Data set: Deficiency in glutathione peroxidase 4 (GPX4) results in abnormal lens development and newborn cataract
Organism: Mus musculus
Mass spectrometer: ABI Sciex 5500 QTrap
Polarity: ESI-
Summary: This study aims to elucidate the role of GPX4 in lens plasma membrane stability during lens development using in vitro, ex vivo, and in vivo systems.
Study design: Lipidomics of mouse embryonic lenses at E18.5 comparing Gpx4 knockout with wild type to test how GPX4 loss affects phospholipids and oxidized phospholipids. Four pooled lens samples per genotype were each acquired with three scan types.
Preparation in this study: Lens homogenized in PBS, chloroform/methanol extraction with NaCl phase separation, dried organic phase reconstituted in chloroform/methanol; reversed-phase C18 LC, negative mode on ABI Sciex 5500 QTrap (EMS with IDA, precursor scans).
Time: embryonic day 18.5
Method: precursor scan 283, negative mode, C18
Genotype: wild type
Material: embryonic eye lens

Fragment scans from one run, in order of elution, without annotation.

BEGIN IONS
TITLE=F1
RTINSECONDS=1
408.6000 100
END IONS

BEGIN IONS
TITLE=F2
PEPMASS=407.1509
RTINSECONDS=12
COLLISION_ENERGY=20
292.8744 100
310.9244 78
387.0237 68
274.8517 59
346.9426 57
322.9841 56
319.0137 45
366.9375 38
388.8708 29
306.9727 22
342.9583 18
302.9531 16
298.9600 14
327.0542 14
END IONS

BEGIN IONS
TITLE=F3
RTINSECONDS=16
513.6364 100
825.5000 40
END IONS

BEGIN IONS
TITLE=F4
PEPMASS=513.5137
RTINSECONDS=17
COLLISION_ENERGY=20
453.9923 100
330.0063 89
236.9750 65
329.0381 64
369.9375 58
473.9087 54
304.9840 53
217.0339 47
409.9700 44
452.8456 44
389.9917 42
494.0643 40
328.0857 39
349.0400 39
END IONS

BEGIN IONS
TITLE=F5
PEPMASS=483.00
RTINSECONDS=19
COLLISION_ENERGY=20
319.0138 100
338.9715 76
358.9696 56
462.8829 55
442.8878 45
299.0123 45
402.8929 40
382.9716 39
422.9212 38
378.9627 31
317.0358 26
376.9368 21
330.9797 21
362.9517 21
END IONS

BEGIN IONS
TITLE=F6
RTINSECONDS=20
689.5000 100
END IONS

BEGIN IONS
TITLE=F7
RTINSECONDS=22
585.0000 100
END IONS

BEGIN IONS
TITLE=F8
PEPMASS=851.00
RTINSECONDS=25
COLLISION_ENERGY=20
706.8792 100
606.9021 98
526.9072 90
371.0058 82
428.8936 68
498.9364 67
646.8532 57
303.0116 55
388.9438 53
500.9000 50
378.9038 45
510.8667 43
830.8140 43
522.8850 42
END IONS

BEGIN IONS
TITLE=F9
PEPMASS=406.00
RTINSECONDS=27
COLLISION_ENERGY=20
325.9771 100
233.0060 80
345.9750 80
256.0412 74
365.9795 51
305.9909 46
172.0891 45
341.9840 43
385.8794 43
129.1567 35
173.0955 30
301.9880 28
148.0167 27
297.9071 27
END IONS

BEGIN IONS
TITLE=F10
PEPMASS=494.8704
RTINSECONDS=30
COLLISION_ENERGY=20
454.9695 100
434.9298 94
474.8906 82
350.9258 78
370.9543 72
394.9973 70
331.0169 69
302.9960 67
311.0304 63
323.0214 53
457.0500 48
374.9542 43
450.9026 42
326.9045 41
END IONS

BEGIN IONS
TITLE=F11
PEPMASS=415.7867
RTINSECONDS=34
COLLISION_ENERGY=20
395.9026 100
355.9805 83
375.9431 45
312.0765 37
242.9778 34
308.0361 31
179.1019 29
319.9658 28
266.0700 26
272.0021 26
327.9882 21
200.9857 19
335.9536 19
252.0250 18
END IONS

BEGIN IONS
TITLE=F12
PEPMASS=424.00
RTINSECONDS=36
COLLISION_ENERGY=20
403.9265 100
147.0476 89
251.0107 77
383.9595 71
387.9020 71
172.1278 60
355.8705 53
214.1458 53
299.9951 45
363.9530 44
405.9511 43
207.0214 40
319.9343 35
344.0468 34
END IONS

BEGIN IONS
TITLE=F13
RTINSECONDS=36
456.7143 100
END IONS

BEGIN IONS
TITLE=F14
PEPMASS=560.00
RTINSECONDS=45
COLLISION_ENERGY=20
282.9540 100
376.0579 70
310.8625 59
303.0500 52
539.9156 52
330.0550 44
459.9000 41
479.9031 41
475.8906 39
373.9821 38
326.9250 36
402.0357 36
441.9885 33
285.0000 32
END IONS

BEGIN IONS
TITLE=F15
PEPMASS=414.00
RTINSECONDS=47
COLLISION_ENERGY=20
393.9336 100
354.0010 85
310.1028 78
307.1000 69
157.0641 67
395.8487 64
222.9773 62
241.0500 57
159.0063 55
346.0259 46
172.0616 45
329.9478 42
313.9847 34
325.9966 32
END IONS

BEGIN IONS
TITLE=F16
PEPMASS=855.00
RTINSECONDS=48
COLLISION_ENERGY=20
536.8900 100
391.0080 91
321.0786 78
356.9931 78
420.9423 75
570.9167 73
662.9889 67
670.8179 67
478.9570 64
602.8885 64
630.9116 64
527.2250 61
562.8730 59
423.0635 55
END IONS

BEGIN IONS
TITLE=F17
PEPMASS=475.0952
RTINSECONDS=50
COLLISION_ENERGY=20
434.9000 100
454.8853 89
414.9399 85
394.8954 52
371.0000 45
374.9096 44
318.9889 43
306.9941 41
331.0640 37
329.0434 35
354.9500 34
309.0250 28
338.9750 28
350.9587 28
END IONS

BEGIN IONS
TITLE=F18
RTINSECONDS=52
538.0000 100
434.7500 38
467.2857 14
END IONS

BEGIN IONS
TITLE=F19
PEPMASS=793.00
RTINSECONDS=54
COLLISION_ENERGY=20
464.9786 100
528.9250 92
548.8926 81
572.8900 75
337.0500 63
472.9000 56
443.8500 52
774.8500 52
752.8209 50
413.0063 46
580.9500 46
416.9725 40
558.8886 40
418.9941 38
END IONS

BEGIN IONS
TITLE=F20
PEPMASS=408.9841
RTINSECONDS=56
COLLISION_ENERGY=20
304.9557 100
348.9423 83
388.9261 47
368.9163 37
300.9973 27
294.8889 22
276.8932 22
325.0067 19
328.9443 19
308.9941 17
320.9733 16
302.9500 16
201.0625 13
364.9937 12
END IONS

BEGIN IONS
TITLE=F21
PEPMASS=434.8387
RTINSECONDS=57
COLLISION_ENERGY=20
374.9084 100
414.9086 100
394.9492 98
310.9750 98
334.9783 66
330.9833 62
355.0226 55
352.8698 38
347.0078 33
351.0167 32
314.9909 29
328.9945 29
336.9862 29
416.9157 28
END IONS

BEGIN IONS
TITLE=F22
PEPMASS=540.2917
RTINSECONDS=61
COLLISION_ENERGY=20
416.9159 100
519.9056 87
325.1655 82
520.8682 59
396.0187 53
379.9083 46
448.6500 40
302.9948 37
408.9667 37
387.0750 35
352.9591 34
405.9750 32
307.9833 29
343.9750 29
END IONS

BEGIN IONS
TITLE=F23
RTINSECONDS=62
428.8571 100
END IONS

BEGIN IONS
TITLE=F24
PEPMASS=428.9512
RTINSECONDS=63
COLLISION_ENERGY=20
368.9422 100
408.9310 94
388.9194 41
349.0470 39
304.9622 37
361.0060 32
328.9953 29
261.0086 25
344.9844 25
324.9661 24
364.9442 23
322.9789 20
285.0000 17
233.0500 15
END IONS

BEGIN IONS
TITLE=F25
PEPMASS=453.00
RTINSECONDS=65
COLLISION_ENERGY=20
432.8760 100
329.0059 88
412.9529 85
372.9578 62
392.9540 60
348.9835 54
352.9687 42
305.0221 30
332.9963 29
309.0128 28
368.9618 23
408.9076 23
323.0220 22
327.0280 21
END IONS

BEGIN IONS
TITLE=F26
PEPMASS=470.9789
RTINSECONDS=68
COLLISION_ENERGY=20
450.8935 100
367.0260 64
410.8927 61
326.9744 54
430.9500 53
346.9487 50
370.9000 43
391.0945 42
330.9750 39
390.9372 32
325.1087 29
306.9229 27
452.8550 27
364.9464 25
END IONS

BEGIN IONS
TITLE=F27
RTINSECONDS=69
432.0000 100
END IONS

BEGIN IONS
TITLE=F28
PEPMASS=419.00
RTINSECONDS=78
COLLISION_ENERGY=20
378.9052 100
398.9637 92
358.9641 75
172.1069 61
200.1372 56
314.9873 48
338.9556 47
318.9949 47
294.9636 46
334.9972 37
330.9904 35
354.9000 29
400.9643 27
298.9945 26
END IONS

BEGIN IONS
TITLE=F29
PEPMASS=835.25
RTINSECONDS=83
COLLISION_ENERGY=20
814.8409 100
670.8652 95
794.9431 78
354.9500 70
307.0237 67
366.9605 67
390.9577 67
440.9077 65
610.8960 60
466.9318 57
303.0000 55
381.0500 53
433.9083 52
420.9000 50
END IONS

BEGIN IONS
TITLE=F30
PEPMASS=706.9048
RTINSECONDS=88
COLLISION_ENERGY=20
374.8543 100
686.8691 100
408.9688 92
500.8750 92
432.9688 85
666.8677 81
379.0846 73
522.9643 73
564.8118 73
298.9429 65
566.9000 65
582.8722 65
356.9250 62
426.9062 62
END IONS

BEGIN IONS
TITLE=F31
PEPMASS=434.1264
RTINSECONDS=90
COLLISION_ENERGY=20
214.1566 100
215.1583 90
173.1097 72
172.0859 63
393.9953 43
373.9417 42
413.9685 34
330.0038 32
415.9348 25
353.9924 21
129.0625 17
325.8843 17
135.0825 17
307.8531 17
END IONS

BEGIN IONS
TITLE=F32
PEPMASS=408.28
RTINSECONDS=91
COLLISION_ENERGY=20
340.9000 100
368.8786 79
327.9591 73
347.9919 71
310.9221 58
390.7963 58
311.8940 54
367.9435 52
323.9031 50
292.8727 48
294.9500 44
302.2000 44
170.9550 33
388.0562 33
END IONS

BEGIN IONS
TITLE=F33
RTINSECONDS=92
476.5000 100
414.6000 50
END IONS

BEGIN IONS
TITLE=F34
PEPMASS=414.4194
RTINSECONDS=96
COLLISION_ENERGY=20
210.8376 100
220.8936 21
278.8357 14
374.9417 12
150.9286 10
123.9000 8
211.2409 6
251.0091 5
152.9200 5
335.0500 4
354.9700 3
102.9400 2
218.8750 2
371.0000 2
END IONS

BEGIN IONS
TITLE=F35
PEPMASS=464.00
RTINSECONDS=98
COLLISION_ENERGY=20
124.0214 100
113.1500 34
210.8378 24
277.1500 21
212.8242 16
418.0417 16
268.7231 15
443.9431 15
327.9500 13
388.0933 11
396.0500 11
218.0870 10
364.2928 10
317.9667 9
END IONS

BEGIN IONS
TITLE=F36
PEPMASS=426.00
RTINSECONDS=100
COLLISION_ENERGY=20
222.0813 100
385.9831 100
345.9789 82
164.0778 70
325.9071 69
365.9619 69
405.9709 67
312.0000 54
214.1393 49
337.9667 46
312.7500 45
302.0152 43
102.9907 40
156.9808 37
END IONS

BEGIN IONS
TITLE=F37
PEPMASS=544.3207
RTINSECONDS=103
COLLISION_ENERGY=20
463.8867 100
483.9176 90
340.9459 87
314.0559 85
373.0241 79
504.8946 69
456.9792 63
359.9431 60
320.0417 58
423.9450 58
312.9000 56
524.8750 56
417.9174 54
438.9957 54
END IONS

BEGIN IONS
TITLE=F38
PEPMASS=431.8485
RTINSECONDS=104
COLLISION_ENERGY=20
175.0480 100
169.0000 83
172.1167 65
391.9466 37
411.9402 35
177.1500 21
154.9848 20
331.9447 15
217.0250 13
347.9095 13
371.8950 13
372.1562 13
219.0111 11
351.9059 11
END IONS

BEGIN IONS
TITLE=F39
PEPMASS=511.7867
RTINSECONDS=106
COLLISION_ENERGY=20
407.9667 100
348.0354 73
215.0800 68
308.0255 68
491.8500 62
325.9413 52
301.9900 51
338.9500 48
330.0059 46
471.9309 46
433.9214 40
411.8179 38
207.0000 33
347.2500 33
END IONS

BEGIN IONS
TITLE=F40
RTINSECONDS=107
446.5000 100
END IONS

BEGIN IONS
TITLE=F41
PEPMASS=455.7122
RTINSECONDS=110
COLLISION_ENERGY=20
312.0171 100
435.9129 91
355.9500 70
415.9397 70
351.9773 67
395.8954 66
412.0175 61
327.9912 56
331.9456 53
375.9625 50
179.0400 45
324.0182 44
335.9500 41
292.0187 39
END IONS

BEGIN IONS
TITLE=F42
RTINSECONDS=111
404.6364 100
END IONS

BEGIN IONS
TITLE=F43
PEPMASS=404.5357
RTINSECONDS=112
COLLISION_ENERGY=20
364.9397 100
344.9719 89
384.9304 80
324.9933 66
260.9794 61
300.9731 56
298.9808 53
340.9491 51
280.9731 48
305.0097 33
320.9808 32
316.9520 29
323.0500 28
282.9280 25
END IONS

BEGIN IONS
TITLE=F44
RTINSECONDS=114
419.0000 100
END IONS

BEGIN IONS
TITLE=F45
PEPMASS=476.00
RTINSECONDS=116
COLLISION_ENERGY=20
415.9474 100
435.8867 76
375.8909 72
455.9060 72
172.1391 49
214.1409 46
351.9684 45
219.0250 44
347.9614 41
170.9923 39
304.0138 39
396.0000 39
332.0000 36
329.9842 35
END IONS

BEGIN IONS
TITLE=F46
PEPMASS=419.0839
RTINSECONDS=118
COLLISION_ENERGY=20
398.9415 100
378.9505 93
172.0995 90
358.9541 87
200.1308 78
338.9507 59
314.9860 54
318.9946 39
254.9619 29
334.9925 28
400.9619 24
181.0102 23
375.1333 23
311.0017 23
END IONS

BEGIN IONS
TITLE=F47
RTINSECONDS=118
568.8182 100
426.0000 80
END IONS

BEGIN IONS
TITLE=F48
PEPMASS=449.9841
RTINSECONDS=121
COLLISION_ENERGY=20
193.0052 100
212.9964 20
237.0231 14
429.9320 11
409.9614 9
404.0500 6
369.9700 5
277.0800 4
389.9036 4
131.0500 4
300.0857 3
367.9978 3
306.0605 3
310.2000 3
END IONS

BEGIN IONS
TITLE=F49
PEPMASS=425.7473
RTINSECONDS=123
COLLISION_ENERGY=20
405.9315 100
209.2038 84
172.1028 63
346.1182 58
301.9583 49
386.0250 45
253.0125 35
214.1113 34
361.9625 32
215.1530 31
353.8167 29
322.0647 28
149.0471 27
365.8963 21
END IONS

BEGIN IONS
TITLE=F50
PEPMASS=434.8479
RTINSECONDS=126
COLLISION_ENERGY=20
394.9639 100
414.8792 75
334.9975 56
354.9518 54
374.9607 52
310.9946 50
330.9930 42
314.9861 36
386.8661 24
306.9953 23
273.0500 20
329.0000 19
350.9979 19
346.9500 19
END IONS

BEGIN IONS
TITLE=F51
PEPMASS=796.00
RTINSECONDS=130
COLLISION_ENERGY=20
347.0500 100
379.0500 71
775.8500 62
506.9591 29
519.9909 29
655.7500 29
500.7000 26
614.0500 26
652.9500 26
777.8611 26
408.9000 24
497.9625 24
428.8200 18
503.8062 18
END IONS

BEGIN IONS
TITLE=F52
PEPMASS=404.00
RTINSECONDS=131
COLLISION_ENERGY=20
339.9290 100
323.9875 94
189.0969 69
384.2895 69
149.1000 57
236.0214 57
343.9300 54
384.0682 49
279.9040 43
293.9700 34
383.8929 31
385.9069 31
144.9091 29
172.0286 29
END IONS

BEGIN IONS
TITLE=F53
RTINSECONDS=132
433.5000 100
END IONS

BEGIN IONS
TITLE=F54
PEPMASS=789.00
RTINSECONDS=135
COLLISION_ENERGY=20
344.9478 100
438.9161 84
604.9500 82
483.9000 78
450.9029 75
545.0029 73
353.0833 69
611.3304 67
628.8393 67
640.9333 65
584.8945 63
524.8438 61
624.9000 61
562.8773 57
END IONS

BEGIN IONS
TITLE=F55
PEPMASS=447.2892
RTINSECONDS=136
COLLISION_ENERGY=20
426.9050 100
406.9110 92
322.9758 59
303.0525 53
318.9710 42
366.9459 42
214.1428 40
320.9579 39
347.0142 37
386.9521 32
317.0211 31
327.0211 30
305.0021 27
354.8563 26
END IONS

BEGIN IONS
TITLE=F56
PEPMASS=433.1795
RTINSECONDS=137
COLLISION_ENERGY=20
214.1397 100
172.1184 99
308.9813 25
412.9128 25
327.0552 23
344.9520 23
352.9441 21
372.9462 21
329.0220 19
392.8926 18
306.9939 15
305.0904 13
268.9932 10
311.0300 10
END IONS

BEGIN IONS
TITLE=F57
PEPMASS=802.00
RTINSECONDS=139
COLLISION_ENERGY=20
577.9711 100
590.8850 56
323.0000 44
733.8750 44
677.9750 39
573.9125 30
657.8750 30
497.9625 28
600.7500 28
483.0036 26
557.9441 26
304.9053 24
661.8875 24
736.2571 22
END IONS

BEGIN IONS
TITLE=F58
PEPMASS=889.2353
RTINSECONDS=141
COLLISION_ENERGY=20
676.8500 100
848.7935 100
604.9591 97
684.8115 97
620.9750 95
868.8842 91
578.9099 88
301.0052 86
664.8818 86
556.8677 84
694.8812 83
426.9500 76
504.9000 72
547.0928 72
END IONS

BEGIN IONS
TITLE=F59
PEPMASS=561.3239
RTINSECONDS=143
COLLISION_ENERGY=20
356.8928 100
500.8870 93
540.9022 93
376.9418 73
398.9562 70
480.8944 70
520.9116 68
396.9104 67
440.8571 67
414.8750 52
436.9714 50
323.0393 48
316.9950 47
303.1083 45
END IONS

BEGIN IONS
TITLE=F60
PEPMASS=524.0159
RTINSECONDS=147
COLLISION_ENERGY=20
283.2322 100
327.2118 64
375.7500 58
503.8893 41
463.8925 35
483.9150 30
226.9500 29
152.9852 24
353.9080 22
459.9800 22
379.8154 20
251.0450 19
266.9548 18
302.0929 18
END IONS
